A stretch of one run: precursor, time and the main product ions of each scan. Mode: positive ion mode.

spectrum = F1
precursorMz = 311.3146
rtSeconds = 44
227.884[9]
229.900[21]
245.895[10]
247.910[19]
261.892[8]
263.906[100]
264.906[16]
265.905[13]
277.920[14]
281.916[11]
292.930[10]
294.918[29]
296.914[18]
308.905[8]

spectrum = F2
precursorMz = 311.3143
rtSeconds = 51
227.884[8]
229.901[11]
245.895[8]
247.911[21]
261.890[6]
263.906[100]
264.908[18]
265.903[7]
277.921[15]
278.904[6]
281.916[6]
282.916[6]
294.920[24]
296.918[6]

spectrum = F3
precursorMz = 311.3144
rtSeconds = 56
214.930[6]
229.901[14]
245.895[6]
247.911[22]
263.906[100]
264.907[18]
265.906[11]
277.921[13]
284.946[6]
292.928[6]
294.918[25]
296.915[13]
303.184[8]
308.904[9]

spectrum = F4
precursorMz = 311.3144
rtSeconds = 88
229.901[14]
245.896[10]
247.911[21]
261.890[13]
263.906[100]
264.907[14]
265.902[6]
276.913[6]
277.921[16]
281.917[7]
292.932[7]
294.920[23]
295.920[8]
296.914[14]

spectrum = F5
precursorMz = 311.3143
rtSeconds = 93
227.886[7]
229.899[10]
245.894[12]
247.910[22]
259.910[6]
261.890[8]
263.905[100]
264.907[16]
265.903[10]
277.921[16]
281.917[6]
292.932[8]
294.921[13]
296.917[7]

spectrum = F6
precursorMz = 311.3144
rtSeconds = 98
120.081[7]
227.882[8]
229.900[9]
245.893[9]
247.910[20]
261.891[9]
263.906[100]
264.906[15]
265.904[10]
266.912[7]
277.922[7]
284.945[13]
292.930[9]
294.920[12]

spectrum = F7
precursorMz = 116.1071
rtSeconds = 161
114.092[23]
114.128[91]
116.107[100]

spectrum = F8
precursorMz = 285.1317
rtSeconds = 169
126.128[3]
168.139[2]
251.213[5]
253.228[100]
254.231[18]
283.239[2]

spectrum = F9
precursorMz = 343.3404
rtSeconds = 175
127.094[100]
129.109[34]
147.121[39]
161.137[51]
175.151[40]
189.168[37]
203.184[35]
217.199[38]
243.091[41]
245.070[39]
261.102[39]
265.153[35]
286.202[78]
312.254[36]

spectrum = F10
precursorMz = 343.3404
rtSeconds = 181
125.132[24]
127.094[62]
129.109[19]
140.069[27]
144.102[100]
147.120[25]
161.136[21]
175.152[27]
231.215[19]
259.245[20]
286.203[55]
312.254[20]
326.270[21]
341.281[24]

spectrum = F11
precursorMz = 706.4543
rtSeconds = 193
704.438[12]
706.454[100]

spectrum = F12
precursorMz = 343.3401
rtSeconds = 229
113.078[14]
127.094[51]
129.110[19]
143.125[16]
147.120[18]
161.136[24]
175.153[21]
189.167[19]
209.165[72]
217.198[14]
297.102[33]
315.112[100]
329.325[17]
341.280[17]

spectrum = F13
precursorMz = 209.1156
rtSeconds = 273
121.028[58]
130.984[15]
132.963[24]
150.973[12]
153.139[34]
164.970[17]
166.946[12]
167.005[14]
176.990[14]
178.987[29]
182.981[36]
190.123[30]
195.000[13]
196.997[100]

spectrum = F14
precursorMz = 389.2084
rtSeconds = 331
242.045[72]
243.049[8]
260.056[13]
315.135[3]
316.119[100]
317.122[19]
318.124[2]
387.323[2]
389.208[76]

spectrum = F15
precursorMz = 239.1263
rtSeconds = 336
146.979[26]
164.990[24]
166.123[57]
166.969[24]
183.000[29]
184.981[24]
193.003[26]
202.992[26]
211.013[100]
213.011[27]
222.186[38]
229.023[31]
237.205[38]
237.234[25]

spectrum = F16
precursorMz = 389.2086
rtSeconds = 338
242.045[67]
243.048[9]
260.056[13]
315.135[3]
316.119[100]
317.122[19]
318.125[2]
389.208[77]

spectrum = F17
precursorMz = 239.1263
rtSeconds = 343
146.979[31]
152.107[31]
164.990[29]
166.123[62]
167.023[32]
183.001[33]
184.979[30]
195.001[30]
211.012[100]
213.010[37]
222.186[51]
226.991[32]
229.023[50]
237.233[31]

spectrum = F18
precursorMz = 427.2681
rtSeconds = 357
115.123[1]
225.146[2]
228.103[1]
269.137[1]
335.270[1]
357.100[1]
389.187[11]
424.344[2]
425.251[3]
425.346[1]
427.268[100]

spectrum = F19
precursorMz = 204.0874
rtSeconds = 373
121.065[13]
124.973[6]
133.101[15]
140.967[9]
146.073[31]
154.982[8]
156.962[8]
158.977[7]
161.097[100]
162.100[12]
172.993[31]
174.973[15]
188.129[10]
190.996[11]

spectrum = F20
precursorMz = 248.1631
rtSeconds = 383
137.096[4]
158.928[6]
169.933[11]
183.070[34]
184.075[4]
192.176[7]
201.081[33]
204.935[3]
219.092[61]
220.094[5]
221.122[7]
237.102[100]
238.105[12]
239.106[3]

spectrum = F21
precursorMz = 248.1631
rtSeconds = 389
140.918[11]
158.928[16]
169.933[25]
176.939[13]
183.070[24]
186.936[9]
192.176[16]
201.081[28]
219.091[56]
221.126[11]
232.962[12]
234.962[7]
237.102[100]
246.221[10]

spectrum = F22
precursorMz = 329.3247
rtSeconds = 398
164.921[12]
197.096[10]
217.051[10]
225.091[21]
241.087[15]
243.103[15]
258.113[10]
259.097[86]
281.142[10]
286.181[31]
296.166[55]
314.175[80]
316.058[100]
317.062[13]

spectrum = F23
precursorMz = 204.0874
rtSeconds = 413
124.972[23]
138.055[27]
140.967[24]
150.128[15]
154.983[20]
156.962[15]
158.977[24]
167.023[16]
172.994[100]
174.973[44]
181.001[12]
185.033[19]
188.128[27]
190.997[30]

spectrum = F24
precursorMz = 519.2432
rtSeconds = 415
126.055[1]
138.055[3]
144.066[1]
168.066[1]
186.076[1]
203.053[11]
204.057[1]
204.088[1]
339.179[1]
357.190[39]
358.193[7]
359.194[1]
451.183[1]
519.243[100]

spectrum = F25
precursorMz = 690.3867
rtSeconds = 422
121.028[98]
138.055[80]
158.964[35]
164.922[65]
204.086[45]
240.123[34]
267.088[76]
378.226[33]
384.122[35]
406.296[86]
424.306[100]
619.261[42]
688.447[73]
690.380[35]

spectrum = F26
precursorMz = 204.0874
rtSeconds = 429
124.971[27]
140.967[24]
150.128[16]
154.983[49]
156.962[30]
158.978[27]
167.022[29]
172.993[100]
173.993[16]
174.973[53]
174.993[18]
176.981[19]
188.128[30]
190.997[35]

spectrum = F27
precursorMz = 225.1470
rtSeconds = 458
116.968[100]
118.947[48]
146.979[78]
148.958[50]
150.974[38]
164.990[92]
166.968[61]
183.001[86]
184.979[61]
195.001[39]
196.997[62]
201.010[41]
202.990[48]
211.013[85]

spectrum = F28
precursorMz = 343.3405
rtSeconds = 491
127.094[2]
287.056[3]
315.051[24]
316.054[4]
330.074[100]
331.078[15]

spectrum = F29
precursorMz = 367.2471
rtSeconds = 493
151.123[1]
209.116[1]
249.234[1]
251.249[1]
309.256[1]
341.238[1]
352.056[1]
365.232[2]
365.317[23]
367.246[100]

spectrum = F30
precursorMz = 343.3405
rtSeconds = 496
287.056[3]
315.051[25]
316.054[4]
330.074[100]
331.078[16]

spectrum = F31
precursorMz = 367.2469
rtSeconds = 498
151.123[1]
209.116[1]
249.233[1]
251.249[1]
309.255[1]
352.057[1]
365.231[3]
365.317[19]
367.247[100]

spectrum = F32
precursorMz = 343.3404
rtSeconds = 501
287.056[3]
315.051[21]
316.054[3]
329.066[2]
330.074[100]
331.078[17]

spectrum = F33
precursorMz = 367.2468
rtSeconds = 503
164.921[1]
209.115[1]
233.107[1]
249.233[1]
251.118[1]
251.250[1]
309.253[1]
341.238[1]
352.056[1]
365.231[6]
365.317[10]
367.247[100]

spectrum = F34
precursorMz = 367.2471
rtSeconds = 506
209.116[1]
233.108[2]
249.234[1]
251.118[2]
251.250[1]
267.245[1]
309.254[1]
341.238[2]
352.056[2]
364.343[1]
365.231[11]
365.317[10]
365.345[1]
367.247[100]

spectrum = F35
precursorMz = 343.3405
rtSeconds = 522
127.094[6]
129.109[2]
147.119[2]
161.136[4]
175.152[2]
189.167[3]
287.056[3]
310.143[2]
315.051[12]
329.066[4]
330.074[100]
331.078[15]
340.359[4]
341.361[5]

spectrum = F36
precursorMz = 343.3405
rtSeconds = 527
127.094[10]
147.120[4]
161.136[4]
175.152[4]
189.167[4]
203.183[4]
231.215[4]
310.142[7]
315.051[12]
329.066[4]
330.074[100]
331.078[13]
340.359[3]
341.362[4]

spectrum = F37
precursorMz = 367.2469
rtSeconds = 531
164.920[1]
195.187[2]
196.188[1]
209.116[1]
248.201[1]
277.216[1]
295.250[1]
337.201[1]
339.221[1]
341.237[2]
364.323[1]
365.230[11]
365.322[2]
367.246[100]

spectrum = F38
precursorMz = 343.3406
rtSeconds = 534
127.094[17]
129.110[6]
143.125[6]
147.119[6]
161.136[9]
175.152[7]
189.168[7]
203.184[6]
310.142[7]
315.050[13]
330.074[100]
331.077[16]
340.358[11]
341.363[15]

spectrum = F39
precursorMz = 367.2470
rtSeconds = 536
139.123[2]
164.921[3]
195.186[20]
196.190[3]
209.202[2]
295.250[7]
337.204[3]
341.237[5]
359.249[2]
364.322[6]
365.231[34]
365.325[11]
365.353[2]
367.246[100]

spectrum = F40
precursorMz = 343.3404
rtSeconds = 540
113.078[8]
127.094[24]
129.109[7]
147.120[8]
161.136[11]
175.152[10]
189.167[7]
231.215[8]
315.051[12]
329.324[7]
330.074[100]
331.078[16]
340.358[14]
341.362[16]

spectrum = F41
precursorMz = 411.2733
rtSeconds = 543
115.123[1]
135.081[1]
294.051[1]
299.147[2]
318.207[2]
354.303[1]
364.193[1]
381.226[1]
385.284[1]
392.186[3]
393.190[1]
409.216[1]
409.257[24]
411.273[100]

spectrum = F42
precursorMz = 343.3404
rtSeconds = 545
125.133[8]
127.094[28]
129.110[10]
147.120[9]
161.136[13]
175.152[11]
189.167[9]
203.183[10]
217.199[8]
231.215[11]
238.181[8]
315.050[12]
330.075[100]
331.077[18]

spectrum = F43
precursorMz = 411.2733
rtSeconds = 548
115.123[2]
242.213[1]
254.212[1]
269.135[1]
294.052[1]
299.148[1]
354.302[2]
364.192[1]
367.180[1]
392.188[4]
393.190[1]
409.215[3]
409.257[23]
411.273[100]

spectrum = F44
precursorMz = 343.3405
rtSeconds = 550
125.133[11]
127.094[43]
129.110[11]
145.104[10]
147.120[14]
161.136[18]
175.152[17]
189.168[14]
231.215[10]
259.246[10]
315.051[15]
329.325[11]
330.075[100]
331.079[17]

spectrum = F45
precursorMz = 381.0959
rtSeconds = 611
164.922[4]
193.123[100]
194.126[8]
288.196[8]
355.072[8]
360.329[3]
361.237[9]
366.071[20]
378.302[7]
378.335[5]
379.209[3]
379.247[27]
379.303[6]
379.333[17]

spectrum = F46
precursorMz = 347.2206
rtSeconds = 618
125.096[12]
153.091[5]
195.000[2]
203.128[4]
211.013[3]
213.011[3]
226.990[3]
231.021[3]
241.005[2]
241.123[6]
299.063[7]
330.075[5]
345.098[5]
347.220[100]

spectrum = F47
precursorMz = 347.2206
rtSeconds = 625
125.096[18]
136.062[5]
153.092[6]
211.012[5]
213.011[7]
226.990[7]
231.022[5]
241.006[7]
241.123[12]
299.063[10]
330.075[11]
331.275[10]
345.098[12]
347.220[100]

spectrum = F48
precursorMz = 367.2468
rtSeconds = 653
211.101[1]
229.111[2]
235.131[2]
247.122[5]
265.135[2]
277.218[1]
290.146[2]
291.151[2]
337.154[2]
337.201[1]
341.237[3]
355.166[1]
365.231[17]
367.247[100]

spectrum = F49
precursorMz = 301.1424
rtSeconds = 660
122.082[6]
161.025[29]
164.922[5]
195.001[6]
211.012[13]
213.011[5]
226.990[8]
231.022[5]
240.269[44]
241.005[6]
241.273[9]
256.264[100]
286.275[6]
301.141[13]

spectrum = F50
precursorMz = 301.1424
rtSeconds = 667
161.025[100]
164.921[26]
180.984[16]
195.000[21]
196.998[20]
211.013[51]
213.011[19]
226.990[32]
229.023[16]
231.021[17]
240.269[29]
241.006[25]
256.264[97]
301.142[28]

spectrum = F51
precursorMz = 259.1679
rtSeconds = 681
166.947[5]
169.933[15]
179.023[8]
180.963[5]
182.980[8]
187.100[15]
204.079[20]
212.974[6]
213.923[7]
214.932[5]
217.006[4]
219.103[11]
226.990[5]
259.168[100]

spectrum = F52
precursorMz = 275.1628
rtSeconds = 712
134.943[16]
152.953[14]
158.979[16]
163.075[16]
169.934[16]
174.054[12]
176.989[17]
195.000[21]
196.998[30]
212.974[13]
215.009[13]
246.980[13]
255.176[17]
275.162[100]

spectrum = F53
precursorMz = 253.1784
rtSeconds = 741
116.968[35]
146.979[83]
164.990[82]
176.990[51]
183.000[98]
190.969[51]
195.000[50]
201.011[39]
208.979[52]
213.011[72]
226.990[100]
231.021[89]
241.006[18]
245.000[34]

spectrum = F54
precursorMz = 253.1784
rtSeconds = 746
116.968[46]
146.979[97]
164.990[75]
168.985[20]
176.990[47]
183.000[100]
190.969[44]
195.000[61]
201.011[39]
208.980[45]
213.011[72]
226.991[99]
231.022[89]
245.001[24]

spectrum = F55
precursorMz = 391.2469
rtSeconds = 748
133.101[1]
149.024[2]
230.117[1]
234.183[1]
253.178[15]
254.182[2]
317.206[1]
342.207[1]
365.218[1]
374.231[1]
375.252[1]
389.229[1]
389.272[1]
391.247[100]

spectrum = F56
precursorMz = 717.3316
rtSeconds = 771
287.135[1]
311.145[3]
329.157[3]
371.156[2]
389.167[2]
391.246[14]
392.250[4]
411.163[15]
412.166[3]
429.174[10]
430.177[2]
617.316[6]
618.319[2]
717.332[100]

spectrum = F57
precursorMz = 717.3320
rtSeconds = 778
311.137[2]
329.157[3]
349.236[3]
351.252[5]
391.246[12]
392.250[3]
393.262[24]
394.266[3]
411.163[14]
412.168[3]
429.174[9]
430.177[2]
617.316[5]
717.332[100]

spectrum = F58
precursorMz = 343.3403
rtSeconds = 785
127.094[36]
143.125[12]
147.120[14]
161.136[16]
175.152[17]
189.168[14]
203.183[11]
211.012[16]
217.199[12]
231.215[10]
240.233[100]
241.236[20]
299.062[11]
329.326[10]

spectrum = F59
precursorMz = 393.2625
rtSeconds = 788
375.252[1]
391.247[14]
393.262[100]

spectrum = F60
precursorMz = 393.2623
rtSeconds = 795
391.247[100]
393.262[72]

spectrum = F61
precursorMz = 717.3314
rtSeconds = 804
277.218[2]
301.125[2]
349.236[3]
391.247[27]
392.250[8]
393.261[5]
423.275[3]
439.195[11]
440.198[2]
457.205[7]
555.279[7]
599.307[2]
617.316[6]
717.332[100]

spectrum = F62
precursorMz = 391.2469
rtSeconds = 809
149.023[1]
225.044[1]
391.247[100]

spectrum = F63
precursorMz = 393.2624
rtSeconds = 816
220.170[1]
375.251[2]
391.247[38]
393.262[100]

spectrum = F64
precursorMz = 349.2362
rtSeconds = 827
190.969[4]
196.133[6]
205.170[6]
208.980[5]
209.116[5]
213.010[7]
226.990[8]
231.022[6]
241.007[4]
249.160[4]
262.181[8]
347.221[5]
347.270[5]
349.236[100]

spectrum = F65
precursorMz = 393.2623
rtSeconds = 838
149.023[1]
375.252[3]
376.254[1]
391.246[4]
393.262[100]

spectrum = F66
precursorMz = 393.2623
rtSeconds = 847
149.024[2]
226.146[1]
275.117[1]
281.172[1]
289.134[1]
346.275[4]
351.240[2]
374.306[1]
375.251[3]
376.253[1]
378.301[4]
391.246[4]
391.370[1]
393.262[100]

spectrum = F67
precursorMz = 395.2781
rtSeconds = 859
158.025[1]
257.125[1]
304.193[1]
346.275[1]
351.186[2]
351.239[1]
365.231[1]
369.195[1]
374.306[2]
375.310[3]
378.303[1]
393.210[1]
393.262[20]
395.278[100]

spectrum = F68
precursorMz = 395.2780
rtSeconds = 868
158.025[9]
193.122[7]
319.214[2]
374.305[8]
375.310[12]
376.313[3]
393.211[3]
393.262[92]
395.278[100]

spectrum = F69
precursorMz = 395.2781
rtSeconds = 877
158.025[9]
193.123[15]
196.169[2]
210.186[7]
333.173[2]
337.223[2]
351.184[3]
369.194[3]
374.307[6]
375.309[5]
393.211[3]
393.226[3]
393.262[52]
395.278[100]

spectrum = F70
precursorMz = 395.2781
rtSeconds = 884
158.025[7]
193.123[2]
209.202[2]
210.186[20]
211.189[2]
268.227[3]
291.195[4]
293.137[3]
335.205[2]
351.186[7]
369.196[4]
393.223[4]
393.262[62]
395.278[100]

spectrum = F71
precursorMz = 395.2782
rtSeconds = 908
114.092[1]
159.113[1]
265.105[1]
378.303[1]
393.212[1]
393.262[16]
395.278[100]

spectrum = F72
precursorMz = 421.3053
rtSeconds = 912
149.069[8]
151.085[3]
151.097[7]
153.004[4]
171.015[8]
180.100[7]
181.095[26]
185.030[4]
220.936[3]
237.121[5]
306.241[12]
348.287[3]
405.163[6]
421.305[100]

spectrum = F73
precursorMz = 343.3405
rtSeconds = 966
113.078[36]
125.133[32]
127.094[100]
145.105[28]
147.120[51]
161.136[40]
175.152[45]
189.168[32]
203.184[29]
211.013[82]
217.198[28]
225.028[50]
229.023[36]
329.325[34]

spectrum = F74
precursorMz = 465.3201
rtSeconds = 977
185.030[2]
209.116[47]
210.118[5]
235.131[3]
331.226[6]
332.229[2]
335.221[3]
349.236[86]
350.240[17]
351.243[3]
353.231[3]
413.307[2]
463.305[3]
465.320[100]

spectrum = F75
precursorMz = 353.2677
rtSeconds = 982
256.938[1]
260.919[1]
278.930[1]
294.317[32]
295.320[6]
298.208[2]
321.229[1]
324.328[16]
328.218[1]
337.207[2]
339.240[1]
351.186[1]
351.252[2]
353.267[100]

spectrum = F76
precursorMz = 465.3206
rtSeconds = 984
184.075[4]
185.030[4]
209.116[32]
210.121[4]
235.131[4]
249.147[6]
331.224[10]
335.219[3]
349.236[85]
350.239[17]
385.293[20]
386.297[5]
463.304[5]
465.320[100]

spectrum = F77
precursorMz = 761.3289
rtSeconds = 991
327.112[25]
345.123[57]
363.134[23]
373.118[23]
387.134[40]
391.129[24]
405.145[30]
481.249[80]
482.252[22]
499.260[38]
501.232[20]
513.275[41]
541.270[100]
542.273[30]

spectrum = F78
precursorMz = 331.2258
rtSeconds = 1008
176.990[2]
195.001[3]
198.994[3]
208.980[3]
211.013[10]
213.012[5]
223.065[2]
225.028[4]
225.043[4]
226.991[4]
229.023[4]
231.022[5]
241.006[3]
331.225[100]

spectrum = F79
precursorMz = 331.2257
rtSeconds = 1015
193.002[5]
195.000[4]
208.980[5]
211.013[15]
213.011[8]
223.065[4]
225.029[6]
225.043[5]
226.990[11]
229.023[6]
231.021[7]
241.006[5]
289.169[4]
331.225[100]

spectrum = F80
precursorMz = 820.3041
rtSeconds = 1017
158.964[1]
226.952[1]
331.226[1]
361.247[6]
362.251[1]
436.041[1]
438.040[1]
447.074[1]
454.052[1]
482.046[22]
483.049[4]
484.046[14]
485.049[3]
820.304[100]

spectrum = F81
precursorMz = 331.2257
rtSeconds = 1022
193.002[2]
195.000[2]
208.980[2]
211.012[7]
213.011[4]
223.064[2]
225.028[4]
225.043[2]
226.991[5]
229.024[2]
231.021[3]
241.007[3]
289.170[5]
331.226[100]

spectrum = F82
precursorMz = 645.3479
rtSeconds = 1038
331.226[6]
332.229[5]
333.241[100]
334.245[25]
335.248[4]
483.294[16]
484.297[5]
645.347[73]

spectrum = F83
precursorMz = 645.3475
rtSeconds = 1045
331.226[31]
332.229[24]
333.241[100]
334.244[25]
335.248[3]
465.284[2]
483.295[21]
484.298[5]
645.348[93]

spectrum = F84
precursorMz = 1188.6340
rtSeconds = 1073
120.987[1]
135.004[1]
158.965[5]
226.952[10]
333.240[3]
334.244[1]
1188.634[100]

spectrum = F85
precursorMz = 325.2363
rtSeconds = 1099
134.061[17]
152.070[8]
153.053[9]
186.223[11]
195.000[9]
226.944[7]
237.133[17]
253.086[14]
284.980[9]
304.264[11]
306.281[7]
322.272[12]
323.277[13]
325.236[100]

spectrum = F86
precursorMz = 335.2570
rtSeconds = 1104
131.001[2]
176.990[2]
195.001[2]
208.980[3]
213.011[3]
217.005[2]
226.041[2]
226.990[5]
231.023[4]
264.124[2]
305.180[11]
306.182[4]
333.242[15]
335.257[100]

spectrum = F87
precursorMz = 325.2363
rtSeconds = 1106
134.061[18]
213.009[9]
237.131[15]
284.130[29]
285.137[32]
296.295[13]
298.144[24]
303.187[7]
306.282[16]
308.292[9]
312.161[26]
313.170[20]
323.271[8]
325.236[100]

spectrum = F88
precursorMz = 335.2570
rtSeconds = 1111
149.024[4]
176.989[1]
198.995[1]
208.979[1]
213.010[2]
226.990[2]
231.022[2]
240.961[1]
291.163[1]
305.181[2]
306.183[1]
309.175[4]
333.242[10]
335.257[100]

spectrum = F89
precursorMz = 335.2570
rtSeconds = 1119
183.000[8]
198.994[9]
213.011[13]
226.044[7]
226.990[15]
231.021[13]
240.961[8]
274.934[7]
278.928[7]
291.164[23]
309.175[55]
310.178[6]
333.241[26]
335.257[100]

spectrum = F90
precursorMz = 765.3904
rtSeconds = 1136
155.143[3]
158.965[2]
226.952[3]
288.922[1]
299.186[3]
333.242[1]
335.256[2]
457.330[5]
458.333[2]
673.196[1]
762.482[1]
763.459[2]
763.494[2]
765.390[100]

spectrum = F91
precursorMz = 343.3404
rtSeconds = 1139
127.094[100]
129.109[34]
147.120[40]
161.136[40]
175.152[46]
189.168[38]
211.013[74]
217.199[45]
225.028[44]
229.023[35]
259.246[28]
299.063[29]
329.324[32]
341.268[60]

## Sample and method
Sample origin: Nocardia
MS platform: maXis
Study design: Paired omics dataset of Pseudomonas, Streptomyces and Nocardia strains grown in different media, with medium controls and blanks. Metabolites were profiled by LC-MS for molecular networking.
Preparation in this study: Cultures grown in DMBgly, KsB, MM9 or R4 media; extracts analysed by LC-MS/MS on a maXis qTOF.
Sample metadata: strain: IFM0406
Title: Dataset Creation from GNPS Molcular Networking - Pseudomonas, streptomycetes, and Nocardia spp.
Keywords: paired omics, Pseudomonas, Nocardia, Streptomycetes
Accession: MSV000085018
